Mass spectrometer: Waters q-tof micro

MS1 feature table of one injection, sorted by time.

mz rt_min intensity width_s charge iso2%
841.668 7.74 6.7e3 6 1 25
910.787 7.74 4.7e3 5 - -
915.746 7.74 1.9e3 3 - -
1060.869 7.74 1.7e3 2 1 -
915.801 7.74 1.7e3 3 - -
956.821 7.74 1.4e3 2 - -
879.732 7.75 3.3e3 5 - -
383.331 7.75 1.5e3 2 - -
790.552 7.75 1.4e3 2 - -
969.730 7.75 6.7e3 3 1 34
884.771 7.75 3.7e3 6 - -
979.778 7.75 3.3e3 3 1 -
696.586 7.75 1.7e3 1 - -
953.759 7.76 1.1e4 3 1 -
989.829 7.76 4.8e3 3 1 -
894.703 7.76 4.5e3 6 1 -
902.798 7.76 1.8e3 2 - -
910.816 7.76 1.5e3 2 - -
921.713 7.76 1.5e3 3 - -
708.510 7.76 1.4e3 5 - -
914.802 7.76 5.0e3 15 - -
911.789 7.76 3.1e3 6 1 -
938.797 7.76 1.6e3 2 - -
943.716 7.76 9.8e3 3 1 -
968.845 7.76 1.4e3 3 - -
963.813 7.78 7.8e3 3 1 -
917.703 7.78 4.0e3 3 1 -
942.823 7.78 3.6e3 3 1 -
1000.833 7.78 2.3e3 9 - -
901.727 7.79 7.6e3 3 1 -
937.800 7.79 4.1e3 3 - -
1001.837 7.79 2.7e3 3 - -
799.664 7.79 1.7e3 1 - -
226.952 7.79 3.0e3 13 - -
575.497 7.79 2.3e3 2 - -
915.789 7.79 2.0e3 3 - -
643.539 7.79 1.7e3 3 - -
783.730 7.80 3.2e3 1 1 -
752.712 7.80 2.8e3 2 1 -
969.748 7.80 2.1e3 2 - -
